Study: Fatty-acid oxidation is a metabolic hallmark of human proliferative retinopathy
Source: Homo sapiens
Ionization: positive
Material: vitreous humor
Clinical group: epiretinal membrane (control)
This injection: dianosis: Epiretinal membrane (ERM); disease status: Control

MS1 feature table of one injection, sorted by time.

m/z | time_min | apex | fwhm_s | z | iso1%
163.148 | 2.06 | 5.2e5 | 3 | - | -
240.196 | 2.06 | 5.2e5 | 2 | - | -
129.091 | 2.06 | 5.1e5 | 3 | - | -
183.138 | 2.06 | 5.1e5 | 3 | - | -
111.044 | 2.06 | 5.1e5 | 16 | - | -
235.169 | 2.06 | 5.1e5 | 4 | - | -
431.206 | 2.06 | 5.1e5 | 4 | - | -
468.244 | 2.06 | 5.1e5 | 3 | - | -
380.337 | 2.06 | 5.0e5 | 2 | - | -
263.237 | 2.06 | 5.0e5 | 2 | - | -
415.245 | 2.06 | 5.0e5 | 2 | - | -
272.222 | 2.06 | 4.6e5 | 3 | - | -
343.188 | 2.06 | 4.6e5 | 2 | - | -
163.112 | 2.06 | 4.6e5 | 5 | - | -
296.225 | 2.06 | 4.5e5 | 3 | - | -
197.154 | 2.06 | 4.2e5 | 3 | - | -
85.065 | 2.06 | 4.1e5 | 4 | - | -
233.190 | 2.06 | 4.1e5 | 3 | - | -
258.206 | 2.06 | 4.1e5 | 2 | - | -
151.148 | 2.06 | 4.1e5 | 3 | - | -
159.117 | 2.06 | 4.0e5 | 3 | - | -
350.305 | 2.06 | 4.0e5 | 4 | - | -
137.060 | 2.06 | 4.0e5 | 3 | - | -
242.175 | 2.06 | 4.0e5 | 3 | - | -
253.162 | 2.06 | 3.9e5 | 3 | - | -
471.379 | 2.06 | 3.8e5 | 2 | - | -
394.352 | 2.06 | 3.8e5 | 3 | - | -
161.096 | 2.06 | 3.8e5 | 4 | - | -
323.185 | 2.06 | 3.7e5 | 3 | - | -
83.085 | 2.06 | 3.7e5 | 3 | - | -
161.132 | 2.06 | 3.7e5 | 3 | - | -
239.200 | 2.06 | 3.6e5 | 2 | - | -
83.049 | 2.06 | 3.6e5 | 4 | - | -
370.331 | 2.06 | 3.5e5 | 3 | - | -
180.175 | 2.06 | 3.5e5 | 2 | - | -
113.096 | 2.06 | 3.5e5 | 3 | - | -
381.311 | 2.06 | 3.4e5 | 3 | - | -
301.089 | 2.06 | 3.4e5 | 3 | - | -
297.170 | 2.06 | 3.4e5 | 4 | - | -
143.107 | 2.06 | 3.4e5 | 4 | - | -
184.170 | 2.06 | 3.3e5 | 3 | - | -
210.149 | 2.06 | 3.3e5 | 4 | - | -
310.238 | 2.06 | 3.2e5 | 2 | - | -
235.133 | 2.06 | 3.2e5 | 4 | - | -
377.326 | 2.06 | 3.1e5 | 2 | - | -
207.102 | 2.06 | 3.1e5 | 4 | - | -
221.190 | 2.06 | 3.1e5 | 3 | - | -
186.149 | 2.06 | 3.0e5 | 4 | - | -
128.107 | 2.06 | 3.0e5 | 5 | - | -
295.217 | 2.06 | 2.9e5 | 4 | - | -
311.185 | 2.06 | 2.9e5 | 6 | - | -
219.138 | 2.06 | 2.9e5 | 4 | - | -
292.227 | 2.06 | 2.8e5 | 3 | - | -
229.143 | 2.06 | 2.8e5 | 4 | - | -
281.175 | 2.06 | 2.7e5 | 4 | - | -
221.117 | 2.06 | 2.7e5 | 4 | - | -
239.164 | 2.06 | 2.7e5 | 7 | - | -
217.159 | 2.06 | 2.7e5 | 4 | - | -
105.070 | 2.06 | 2.7e5 | 4 | - | -
293.175 | 2.06 | 2.7e5 | 3 | - | -
316.285 | 2.06 | 2.7e5 | 2 | - | -
95.049 | 2.06 | 2.6e5 | 4 | - | -
283.079 | 2.06 | 2.6e5 | 2 | - | -
157.122 | 2.06 | 2.6e5 | 3 | - | -
350.217 | 2.06 | 2.5e5 | 4 | - | -
327.301 | 2.06 | 2.5e5 | 2 | - | -
105.037 | 2.06 | 2.5e5 | 3 | - | -
266.211 | 2.06 | 2.5e5 | 2 | - | -
229.193 | 2.06 | 2.4e5 | 2 | - | -
327.180 | 2.06 | 2.4e5 | 3 | - | -
179.064 | 2.06 | 2.4e5 | 3 | - | -
309.206 | 2.06 | 2.3e5 | 3 | - | -
186.185 | 2.06 | 2.3e5 | 5 | - | -
359.254 | 2.06 | 2.3e5 | 2 | - | -
223.097 | 2.06 | 2.2e5 | 5 | - | -
302.102 | 2.06 | 2.2e5 | 4 | - | -
277.180 | 2.06 | 2.0e5 | 4 | - | -
251.201 | 2.06 | 1.9e5 | 4 | - | -
189.127 | 2.06 | 1.9e5 | 4 | - | -
357.191 | 2.06 | 1.8e5 | 4 | - | -
293.211 | 2.06 | 1.8e5 | 4 | - | -
203.143 | 2.06 | 1.8e5 | 4 | - | -
205.086 | 2.06 | 1.7e5 | 12 | - | -
367.211 | 2.06 | 1.7e5 | 5 | - | -
233.117 | 2.06 | 1.7e5 | 4 | - | -
351.216 | 2.06 | 1.5e5 | 3 | - | -
240.159 | 2.06 | 1.5e5 | 3 | - | -
231.122 | 2.06 | 1.4e5 | 4 | - | -
242.211 | 2.06 | 2.1e6 | 3 | - | -
212.164 | 2.06 | 2.0e6 | 3 | - | -
118.065 | 2.06 | 1.5e6 | 19 | - | -
200.164 | 2.06 | 1.5e6 | 3 | - | -
198.149 | 2.06 | 1.1e6 | 3 | - | -
570.457 | 2.06 | 1.0e6 | 3 | 1 | 32
584.473 | 2.06 | 8.1e5 | 2 | - | -
341.259 | 2.06 | 6.4e5 | 3 | - | -
512.416 | 2.06 | 6.1e5 | 2 | - | -
540.083 | 2.06 | 6.1e5 | 2 | - | -
357.279 | 2.06 | 6.0e5 | 2 | - | -
229.180 | 2.06 | 5.9e5 | 3 | - | -
